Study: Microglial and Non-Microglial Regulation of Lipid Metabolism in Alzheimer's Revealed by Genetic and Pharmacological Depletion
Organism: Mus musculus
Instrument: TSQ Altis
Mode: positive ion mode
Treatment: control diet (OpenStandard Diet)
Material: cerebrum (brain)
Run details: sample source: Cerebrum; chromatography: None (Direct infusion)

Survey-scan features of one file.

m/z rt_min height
644.9 0.07 6.9e3
698.5 0.67 4.3e5
908.4 0.67 3.9e5
858.3 0.68 4.1e5
557.7 0.70 2.6e5
839.0 0.75 3.8e5
650.0 0.75 3.6e5
703.2 0.77 4.3e5
623.9 0.77 4.1e5
975.1 0.77 4.0e5
619.8 0.77 3.8e5
665.9 0.78 2.8e5
655.7 0.80 4.6e5
712.0 0.82 4.6e5
661.1 0.82 3.9e5
689.0 0.82 3.9e5
606.6 0.85 3.8e5
582.6 0.85 3.6e5
714.4 0.87 4.3e5
668.6 0.87 3.6e5
635.9 0.87 3.0e5
593.5 0.89 4.4e5
587.6 0.90 3.0e5
608.4 0.90 2.8e5
636.5 0.92 3.4e5
649.4 0.94 3.7e5
671.2 0.94 3.3e5
559.5 0.94 3.2e5
557.3 0.94 2.7e5
608.8 0.95 3.4e5
706.2 0.97 4.6e5
685.8 0.97 4.2e5
652.3 0.97 4.2e5
728.5 0.97 3.9e5
642.4 0.97 3.0e5
733.2 0.99 4.4e5
661.1 0.99 3.1e5
674.7 1.00 4.3e5
641.9 5.04 2.0e5
857.4 5.06 4.6e5
656.4 5.06 4.3e5
981.3 5.06 3.6e5
655.6 5.06 3.6e5
839.2 5.08 4.1e5
889.1 5.09 3.9e5
719.8 5.10 2.8e5
708.1 5.12 4.0e5
673.7 5.12 3.5e5
666.7 5.12 2.8e5
618.2 5.12 2.1e5
856.0 5.13 4.4e5
706.6 5.13 3.8e5
858.1 5.13 3.0e5
851.5 5.14 4.6e5
864.3 5.14 4.5e5
955.1 5.14 4.2e5
669.1 5.14 3.8e5
986.5 5.14 3.8e5
714.7 5.14 3.2e5
726.3 5.16 4.6e5
744.1 5.16 3.9e5
671.6 5.16 3.8e5
709.8 5.16 3.3e5
621.8 5.16 2.5e5
656.7 5.16 2.4e5
636.1 5.16 2.0e5
846.2 5.17 4.5e5
711.7 5.17 3.9e5
670.7 5.17 3.1e5
964.3 5.18 4.6e5
821.9 5.18 4.5e5
980.5 5.18 4.1e5
627.5 5.18 3.2e5
624.6 5.18 2.8e5
668.1 5.18 2.3e5
856.8 5.20 4.6e5
998.5 5.20 3.9e5
725.0 5.20 3.9e5
703.9 5.20 3.2e5
667.6 5.20 2.8e5
641.5 5.20 2.7e5
628.2 5.20 2.4e5
952.7 5.21 4.5e5
994.3 5.21 4.3e5
974.2 5.21 4.0e5
699.1 5.21 2.4e5
737.2 5.22 4.4e5
638.5 5.22 4.1e5
843.5 5.24 4.5e5
916.5 5.24 4.4e5
841.3 5.24 3.8e5
926.6 5.25 4.2e5
963.9 5.25 4.0e5
616.3 5.25 3.3e5
981.4 5.26 4.6e5
887.3 5.26 4.5e5
852.0 5.26 4.0e5
827.0 5.26 3.9e5
733.3 5.28 4.6e5
643.1 5.28 2.6e5
874.3 5.29 4.6e5
710.2 5.29 4.4e5
953.0 5.29 4.0e5
938.7 5.29 3.8e5
619.1 5.29 3.3e5
727.8 5.29 3.2e5
627.0 5.29 3.0e5
726.7 5.29 2.9e5
674.9 5.32 3.9e5
708.3 5.32 3.3e5
623.1 5.32 3.3e5
992.2 5.33 4.5e5
638.9 5.33 3.6e5
617.7 5.33 3.1e5
619.4 5.34 4.5e5
859.1 5.34 4.4e5
911.3 5.34 4.1e5
664.4 5.34 3.2e5
620.5 5.34 3.1e5
643.4 5.36 4.3e5
748.2 5.36 4.2e5
874.9 5.36 4.0e5
917.4 5.36 3.7e5
637.5 5.36 3.6e5
655.5 5.36 3.2e5
728.2 5.36 2.9e5
672.2 5.36 2.5e5
719.5 5.37 4.6e5
745.3 5.37 4.4e5
999.5 5.37 3.9e5
650.4 5.37 3.6e5
635.1 5.37 3.6e5
990.5 5.38 4.6e5
640.1 5.38 4.2e5
892.8 5.38 3.7e5
719.9 5.38 3.7e5
717.0 5.38 3.6e5
648.5 5.38 3.1e5
963.9 5.40 4.3e5
925.0 5.40 4.2e5
651.3 5.40 4.1e5
686.6 5.40 3.1e5
625.4 5.41 4.6e5
719.2 5.41 4.5e5
721.2 5.41 4.3e5
611.4 5.41 4.0e5
847.0 5.41 4.0e5
668.0 5.41 2.7e5
875.9 5.42 4.5e5
994.4 5.42 4.2e5
707.7 5.44 4.4e5
729.2 5.44 3.8e5
689.3 5.44 3.7e5
991.9 5.44 3.5e5
641.0 5.44 2.4e5
917.7 5.45 4.6e5
959.7 5.45 4.5e5
722.8 5.45 4.5e5
837.1 5.45 4.5e5
673.3 5.45 4.5e5
720.1 5.45 3.4e5
678.0 5.45 3.1e5
608.4 5.45 2.8e5
613.8 5.45 2.6e5
906.9 5.46 3.7e5
855.0 5.46 3.0e5
862.0 5.48 4.6e5
917.0 5.48 4.1e5
664.3 5.48 3.9e5
860.9 5.49 4.4e5
777.3 5.49 3.6e5
613.1 5.49 3.4e5
703.2 5.49 2.4e5
879.1 5.50 4.6e5
998.6 5.50 4.3e5
705.6 5.50 4.3e5
689.7 5.50 4.1e5
988.4 5.50 4.0e5
940.8 5.50 4.0e5
974.3 5.52 4.3e5
674.9 5.52 3.8e5
980.5 5.52 3.8e5
684.4 5.52 2.8e5
625.1 5.52 2.3e5
931.3 5.53 4.0e5
629.2 5.53 3.8e5
622.2 5.53 2.4e5
851.1 5.54 4.2e5
617.8 5.54 3.7e5
685.7 5.54 2.8e5
959.3 5.58 4.6e5
874.5 5.58 4.5e5
944.9 5.58 4.4e5
645.7 5.58 4.2e5
834.2 5.58 3.9e5
638.7 5.58 3.7e5
621.1 5.58 2.7e5
654.0 5.58 2.1e5
969.3 5.60 4.4e5
973.1 5.60 3.8e5
712.9 5.60 3.1e5
610.4 5.60 2.5e5
710.9 5.61 3.7e5
648.2 5.61 3.7e5
651.5 5.61 3.6e5
602.0 5.61 1.9e5
825.0 5.62 4.3e5
878.2 5.62 3.6e5
979.6 5.64 4.6e5
984.1 5.64 4.6e5
882.1 5.64 4.5e5
904.4 5.64 3.9e5
675.7 5.64 3.4e5
665.6 5.64 3.1e5
628.8 5.64 1.2e5
616.0 5.65 4.6e5
634.2 5.65 4.2e5
842.4 5.65 3.9e5
721.1 5.65 3.3e5
886.5 5.66 4.4e5
852.9 5.66 3.7e5
639.6 5.66 2.8e5
878.6 5.68 4.4e5
706.8 5.68 4.1e5
623.1 5.68 3.5e5
660.9 5.68 3.5e5
672.3 5.68 3.4e5
719.1 5.68 3.0e5
686.9 5.68 1.8e5
935.3 5.69 4.4e5
944.6 5.69 4.1e5
988.7 5.69 4.0e5
637.0 5.69 3.1e5
622.6 5.69 2.2e5
929.5 5.70 4.4e5
836.2 5.70 4.3e5
880.2 5.70 4.2e5
720.6 5.70 3.9e5
666.3 5.70 3.1e5
948.1 5.72 4.2e5
933.8 5.72 4.0e5
668.5 5.72 3.4e5
624.4 5.72 3.2e5
858.1 5.72 3.1e5
966.0 5.73 3.6e5
730.2 5.74 4.3e5
689.3 5.74 4.2e5
728.7 5.74 4.0e5
970.4 5.74 3.3e5
643.9 5.74 2.3e5
909.7 5.76 4.6e5
895.6 5.76 4.4e5
702.6 5.76 4.3e5
825.3 5.76 3.5e5
874.9 5.77 4.4e5
861.0 5.77 4.1e5
718.2 5.77 3.7e5
704.3 5.77 3.7e5
608.4 5.77 2.8e5
609.9 5.77 2.2e5
929.9 5.78 4.6e5
924.4 5.78 4.6e5
975.4 5.78 3.2e5
992.2 5.81 4.4e5
656.9 5.81 3.4e5
931.1 5.82 4.3e5
707.1 5.82 3.4e5
684.8 5.82 2.7e5
867.1 5.84 4.5e5
985.2 5.84 4.5e5
866.3 5.84 4.4e5
636.9 5.84 2.8e5
990.0 5.86 4.5e5
886.1 5.86 3.8e5
951.3 5.88 3.8e5
703.3 5.88 2.3e5
699.4 5.89 4.4e5
704.7 5.89 3.8e5
728.2 5.89 3.5e5
609.6 5.89 2.8e5
668.6 5.89 2.6e5
892.2 5.91 4.5e5
863.2 5.91 4.4e5
655.4 5.91 3.8e5
668.2 5.91 2.6e5
831.0 5.92 4.3e5
984.7 5.92 4.2e5
725.8 5.92 3.6e5
702.8 5.92 2.9e5
624.0 5.93 3.1e5
855.1 5.95 3.6e5
728.9 5.95 1.8e5
956.9 5.96 4.4e5
964.2 5.96 4.3e5
928.6 5.96 4.0e5
627.4 5.96 3.9e5
616.2 5.96 3.7e5
608.9 5.96 2.4e5
910.8 5.97 4.4e5
619.4 5.97 4.3e5
950.0 5.97 4.0e5
712.6 5.97 3.9e5
622.0 5.97 2.8e5
939.3 5.99 4.1e5
606.2 5.99 3.7e5
635.9 5.99 3.6e5
610.9 5.99 2.7e5
743.9 6.00 4.0e5
890.2 6.01 4.5e5
989.7 6.01 4.4e5
667.0 6.01 3.3e5
731.1 6.03 3.3e5
853.2 6.04 4.0e5
673.1 6.04 3.5e5
672.0 6.04 2.6e5
727.9 6.04 2.2e5
623.0 6.05 2.5e5
873.0 6.07 4.5e5
608.7 6.07 2.6e5
893.2 6.08 4.4e5
929.4 6.08 4.3e5
664.1 6.08 4.3e5
712.9 6.08 4.1e5
645.9 6.08 4.0e5
675.6 6.08 3.9e5
719.2 6.08 3.7e5
661.3 6.08 3.2e5
668.1 6.08 2.8e5
627.7 6.08 2.7e5
684.2 6.08 2.5e5
933.0 6.09 4.4e5
896.5 6.09 4.3e5
973.1 6.09 4.2e5
656.9 6.09 3.3e5
700.2 6.09 3.2e5
676.0 6.09 2.2e5
931.1 6.11 4.4e5
650.2 6.11 2.6e5
980.2 6.12 4.2e5
655.8 6.12 3.8e5
726.9 6.12 3.8e5
965.9 6.12 3.7e5
612.4 6.12 3.3e5
837.4 6.13 4.6e5
636.3 6.13 3.6e5
910.4 6.15 4.6e5
900.0 6.15 4.6e5
756.1 6.15 4.1e5
855.0 6.15 4.0e5
699.6 6.16 3.6e5
664.9 6.16 3.6e5
673.9 6.16 3.5e5
918.8 6.16 3.3e5
672.9 6.16 3.2e5
966.7 6.16 3.1e5
601.8 6.16 2.8e5
976.1 6.17 4.6e5
951.4 6.17 4.6e5
891.9 6.17 4.4e5
881.2 6.17 4.0e5
941.0 6.17 3.8e5
651.8 6.17 3.3e5
611.1 6.17 2.9e5
684.0 6.17 2.2e5
687.1 6.19 4.5e5
808.0 6.19 4.4e5
928.5 6.19 3.7e5
607.1 6.19 2.5e5
827.1 6.20 4.4e5
677.7 6.20 4.3e5
963.3 6.20 3.9e5
880.8 6.21 4.4e5
894.1 6.21 3.6e5
703.0 6.21 3.5e5
720.1 6.21 3.2e5
668.3 6.21 3.0e5
990.1 6.23 4.0e5
706.9 6.23 2.8e5
930.1 6.24 4.5e5
742.3 6.24 4.5e5
714.9 6.24 4.4e5
638.1 6.24 4.3e5
731.9 6.24 4.0e5
639.2 6.24 3.9e5
706.1 6.24 3.0e5
676.1 6.24 2.8e5
746.2 6.25 4.3e5
937.4 6.25 4.1e5
610.6 6.25 3.1e5
617.9 6.25 1.8e5
903.0 6.27 4.6e5
652.5 6.27 4.3e5
956.9 6.27 3.3e5
646.0 6.27 3.1e5
710.2 6.28 4.6e5
966.7 6.28 3.8e5
995.7 6.29 4.6e5
989.8 6.29 4.4e5
893.0 6.29 4.3e5
881.2 6.29 4.1e5
